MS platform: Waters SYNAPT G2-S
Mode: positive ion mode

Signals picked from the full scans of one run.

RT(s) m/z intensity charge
324 268.911 5.3e2 -
324 236.939 4.9e2 -
324 142.967 4.4e2 -
324 182.962 3.1e2 -
329 478.221 2.4e3 2
329 303.170 2.2e3 -
329 429.172 2.1e3 -
329 383.133 1.7e3 -
329 545.316 1.7e3 -
329 515.254 1.6e3 -
329 245.078 8.7e2 -
329 395.205 4.4e2 -
332 567.298 6.5e3 2
332 556.307 3.5e3 2
332 564.821 2.6e3 2
332 223.096 2.0e3 -
332 553.828 1.4e3 -
332 575.283 1.1e3 -
332 711.298 7.9e2 -
337 328.212 4.1e3 -
337 482.252 3.4e3 2
337 491.265 3.4e3 -
337 572.292 3.4e3 -
337 407.131 2.0e3 -
337 471.261 1.5e3 -
337 479.775 1.2e3 -
337 501.226 7.4e2 -
337 126.972 6.6e2 -
341 419.188 5.6e3 2
341 810.431 4.9e3 1
341 133.065 4.7e3 -
341 133.086 3.6e3 -
341 662.322 3.3e3 -
341 490.766 2.4e3 -
341 177.112 2.2e3 -
341 232.990 1.9e3 -
341 468.255 1.2e3 -
341 519.169 8.1e2 -
341 239.164 7.6e2 -
346 586.834 5.5e3 2
346 578.320 4.1e3 -
346 829.365 4.1e3 -
346 500.233 3.7e3 -
346 247.096 2.6e3 -
346 831.363 1.8e3 -
346 341.121 1.5e3 -
346 287.183 1.1e3 -
346 416.181 8.1e2 -
346 445.147 6.2e2 -
349 504.265 5.0e3 -
349 374.254 4.5e3 -
349 512.777 4.2e3 2
349 426.179 3.6e3 -
349 125.097 3.3e3 -
349 425.142 2.5e3 -
349 486.233 2.4e3 -
349 493.274 1.9e3 -
349 824.409 1.6e3 -
349 299.148 1.2e3 -
349 319.155 1.1e3 -
349 289.142 1.1e3 -
353 537.269 5.2e3 2
353 277.105 3.1e3 -
353 213.112 2.9e3 -
353 221.116 2.5e3 -
353 430.211 1.6e3 -
353 483.256 1.5e3 -
353 257.136 1.4e3 -
353 223.132 1.4e3 -
358 245.154 6.3e3 -
358 143.086 5.0e3 -
358 128.063 4.8e3 -
358 117.070 4.4e3 -
358 157.102 4.3e3 -
358 448.193 2.7e3 1
358 271.153 1.7e3 -
361 201.128 6.0e3 -
361 469.204 5.5e3 -
361 187.112 5.2e3 -
361 450.175 3.5e3 -
361 467.191 3.3e3 -
361 461.237 2.7e3 -
361 205.122 2.4e3 -
361 217.123 2.2e3 -
361 225.109 2.1e3 -
361 179.070 2.0e3 -
366 275.126 6.4e3 -
366 411.200 4.5e3 -
366 147.080 3.8e3 -
366 168.102 2.9e3 -
370 131.086 5.9e3 -
370 471.221 5.4e3 -
370 161.096 4.4e3 -
370 526.276 4.3e3 -
370 105.070 4.0e3 -
370 273.111 3.7e3 -
370 217.159 3.6e3 -
370 121.065 2.5e3 -
375 297.131 6.5e3 -
375 379.210 6.2e3 -
375 329.157 5.1e3 -
375 119.086 3.7e3 -
375 318.211 2.9e3 -
375 101.060 2.3e3 -
375 283.115 1.2e3 -
379 433.194 6.4e3 -
379 299.201 6.0e3 -
379 195.138 5.6e3 -
379 133.102 5.5e3 -
379 151.112 4.7e3 -
379 399.199 4.3e3 -
379 177.128 3.6e3 -
379 217.032 3.2e3 -
379 409.146 2.8e3 -
379 283.152 2.3e3 -
379 309.132 2.1e3 -
379 159.081 1.3e3 -
382 237.110 6.4e3 -
382 373.184 5.7e3 -
382 407.242 3.5e3 -
382 241.143 3.5e3 -
382 137.060 3.2e3 -
382 322.200 2.0e3 -
382 185.133 1.9e3 -
387 327.142 5.4e3 -
387 403.230 4.9e3 -
387 735.355 4.7e3 -
387 292.159 4.1e3 -
387 345.186 2.7e3 -
387 185.081 2.0e3 -
387 409.184 1.4e3 -
391 293.136 6.2e3 -
391 529.263 5.7e3 -
391 593.333 4.8e3 -
391 385.183 4.1e3 -
391 201.164 3.5e3 -
391 285.167 3.3e3 -
391 172.976 3.0e3 -
391 229.159 2.8e3 -
391 179.143 2.7e3 -
391 130.050 2.7e3 -
391 163.112 1.9e3 -
396 285.131 6.4e3 -
396 439.194 5.1e3 -
396 237.185 4.7e3 -
396 413.214 4.2e3 -
396 135.081 3.3e3 -
396 270.963 2.9e3 -
396 371.258 2.7e3 -
396 391.210 2.3e3 -
400 530.278 6.3e3 -
400 497.200 5.3e3 -
400 203.180 4.5e3 -
400 375.178 3.4e3 -
400 207.137 3.2e3 -
400 191.143 3.1e3 -
400 307.152 2.9e3 -
400 299.147 2.9e3 -
400 393.188 2.7e3 -
400 377.194 2.7e3 -
400 271.153 2.3e3 -
400 553.262 1.8e3 -
405 163.149 6.5e3 -
405 535.248 6.2e3 -
405 437.214 5.7e3 -
405 231.138 4.1e3 -
405 147.117 4.0e3 -
405 383.204 4.0e3 -
405 483.220 3.8e3 -
405 173.133 3.3e3 -
405 289.142 3.3e3 -
408 361.199 4.1e3 1
408 429.209 2.5e3 -
408 175.112 2.3e3 -
408 203.143 2.3e3 -
408 199.181 1.7e3 -
412 101.061 6.3e3 -
412 165.091 5.4e3 -
412 435.199 4.6e3 -
412 297.168 4.4e3 -
412 485.235 4.3e3 -
412 161.133 3.7e3 -
412 386.290 3.0e3 -
412 187.148 2.6e3 -
412 363.178 2.5e3 -
412 513.227 2.4e3 -
412 521.273 1.5e3 -
417 317.175 6.5e3 -
417 265.142 6.3e3 -
417 481.205 5.1e3 -
417 181.123 4.1e3 -
417 171.101 3.5e3 -
417 369.189 2.9e3 -
417 351.179 2.7e3 -
417 203.106 2.2e3 -
417 273.185 2.1e3 -
417 119.050 2.0e3 -
417 275.089 1.6e3 -
417 357.168 1.6e3 -
417 421.220 1.5e3 -
